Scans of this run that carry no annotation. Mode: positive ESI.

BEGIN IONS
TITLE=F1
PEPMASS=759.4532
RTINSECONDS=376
184.0741 100
185.0767 20
757.1597 7
125.0006 5
86.0986 2
END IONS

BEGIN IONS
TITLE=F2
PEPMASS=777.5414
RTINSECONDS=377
777.5474 100
184.0739 18
478.3306 12
502.3285 10
649.4245 7
185.0760 4
575.5078 3
636.4884 2
637.4318 2
594.5245 2
737.4428 2
125.0036 2
759.5908 1
664.2698 1
END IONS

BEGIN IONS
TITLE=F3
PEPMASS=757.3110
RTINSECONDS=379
184.0731 100
125.0046 8
END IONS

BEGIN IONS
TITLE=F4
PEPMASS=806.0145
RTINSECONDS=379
184.0741 100
784.5814 85
125.0009 16
785.5938 11
601.5159 8
185.0767 8
747.5918 7
522.3539 6
166.0650 5
504.3509 4
786.5858 3
185.9195 3
622.4904 3
185.1811 2
END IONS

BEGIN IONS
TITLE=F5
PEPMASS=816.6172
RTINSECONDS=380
758.5698 100
184.0731 57
757.5279 6
504.3435 5
601.5267 5
675.4365 4
185.0788 3
527.3488 3
186.0746 3
506.3415 2
END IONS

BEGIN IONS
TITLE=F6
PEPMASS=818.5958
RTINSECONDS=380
818.6030 100
184.0739 22
760.5776 11
759.5815 4
806.5669 3
186.0779 2
649.5012 2
185.0764 1
810.5824 1
780.5388 1
504.3463 1
526.3192 1
815.9720 1
635.5125 1
END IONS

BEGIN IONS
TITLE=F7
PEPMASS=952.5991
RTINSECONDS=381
758.5665 100
952.5939 19
184.0739 10
END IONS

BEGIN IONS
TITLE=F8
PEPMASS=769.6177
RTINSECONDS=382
580.5377 100
579.5284 14
184.0726 7
752.5471 6
END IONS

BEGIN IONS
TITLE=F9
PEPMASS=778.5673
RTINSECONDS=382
778.5738 100
184.0718 18
580.5399 11
623.5025 8
735.4275 8
579.5759 3
146.9856 2
735.4822 2
125.0020 2
743.6205 1
343.1986 1
END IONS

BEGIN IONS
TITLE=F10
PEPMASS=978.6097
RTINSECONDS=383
784.5853 100
978.6167 20
184.0728 13
END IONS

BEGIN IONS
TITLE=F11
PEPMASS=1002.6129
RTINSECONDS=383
808.5834 100
1002.6147 18
184.0730 10
END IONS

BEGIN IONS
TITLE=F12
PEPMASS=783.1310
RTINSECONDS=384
184.0728 100
781.5585 6
125.0003 4
496.3503 3
526.3407 3
579.5347 3
780.0685 3
END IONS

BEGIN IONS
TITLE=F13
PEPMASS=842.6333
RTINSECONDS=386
784.5838 100
842.6272 17
184.0730 16
END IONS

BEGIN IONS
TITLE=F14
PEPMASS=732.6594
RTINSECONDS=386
184.0736 100
185.0764 21
714.5980 4
125.0002 3
730.2880 3
END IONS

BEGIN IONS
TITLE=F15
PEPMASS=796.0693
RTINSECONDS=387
184.0742 100
579.5340 48
784.5828 18
796.0577 14
186.0775 11
185.0777 11
785.5801 11
785.6077 9
793.0821 6
612.4903 6
784.6334 4
778.5641 4
125.0010 4
528.3249 3
END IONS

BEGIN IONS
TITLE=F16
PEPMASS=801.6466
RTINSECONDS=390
801.6370 100
184.0729 51
743.5759 17
185.0761 5
186.0804 3
783.6537 3
492.3485 3
792.5760 3
771.5695 3
660.5623 3
742.5761 2
742.6010 2
222.0094 2
772.5674 2
END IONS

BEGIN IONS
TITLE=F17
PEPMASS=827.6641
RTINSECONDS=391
827.6589 100
184.0732 39
463.3287 11
769.5858 9
809.6486 3
445.3306 1
185.0849 1
86.0972 1
626.5800 1
END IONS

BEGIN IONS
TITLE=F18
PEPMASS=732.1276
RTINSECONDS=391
184.0735 100
125.0001 4
713.5984 3
86.0987 2
END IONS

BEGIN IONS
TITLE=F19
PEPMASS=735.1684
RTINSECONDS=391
184.0733 100
125.0005 7
86.0985 3
185.0758 2
478.3260 2
END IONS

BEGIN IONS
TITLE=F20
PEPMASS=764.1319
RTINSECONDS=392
579.5370 100
570.5180 19
184.0736 12
END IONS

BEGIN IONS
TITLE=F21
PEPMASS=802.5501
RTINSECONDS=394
802.5547 100
184.0730 26
744.5854 10
633.5170 2
185.0776 1
661.4943 1
522.3486 1
743.6200 1
186.0775 1
742.5145 1
END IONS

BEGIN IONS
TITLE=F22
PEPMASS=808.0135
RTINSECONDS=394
184.0736 100
125.0020 3
185.0801 3
789.6205 2
86.0995 2
END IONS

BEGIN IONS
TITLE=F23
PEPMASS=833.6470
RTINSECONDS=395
833.6480 100
184.0736 51
650.5170 15
774.5072 13
628.5347 3
773.5428 2
146.9834 2
125.0004 1
775.5872 1
185.0785 1
649.5141 1
END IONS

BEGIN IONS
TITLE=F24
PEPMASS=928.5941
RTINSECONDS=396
734.5698 100
928.5938 19
184.0732 13
END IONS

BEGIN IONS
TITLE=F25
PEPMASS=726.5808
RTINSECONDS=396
726.5857 100
264.2701 22
363.2723 20
585.5167 17
361.2774 15
546.5405 14
362.2762 13
365.2614 10
252.2753 6
282.2825 5
366.2914 4
585.4919 3
546.5115 3
236.2379 3
END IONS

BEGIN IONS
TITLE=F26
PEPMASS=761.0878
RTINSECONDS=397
184.0742 100
125.0010 7
758.1717 5
86.0991 3
496.3383 2
END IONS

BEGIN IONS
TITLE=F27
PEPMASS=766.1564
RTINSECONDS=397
184.0737 100
625.5118 37
760.5865 30
580.5372 28
125.0012 21
577.5094 5
166.0615 4
496.3501 4
478.3239 4
END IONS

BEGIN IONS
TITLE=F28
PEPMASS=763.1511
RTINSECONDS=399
184.0739 100
185.0766 30
186.0779 13
125.0005 5
86.0991 3
761.5911 3
END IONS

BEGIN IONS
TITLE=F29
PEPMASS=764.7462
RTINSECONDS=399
579.5339 100
184.0733 54
186.0787 28
185.0769 27
187.0814 6
762.1664 4
END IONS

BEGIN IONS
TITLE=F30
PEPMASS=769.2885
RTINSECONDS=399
760.5842 100
184.0736 46
761.5879 5
185.0775 2
END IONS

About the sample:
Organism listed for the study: Homo sapiens/Rattus norvegicus
Sample: method: QTOF positive mode
Data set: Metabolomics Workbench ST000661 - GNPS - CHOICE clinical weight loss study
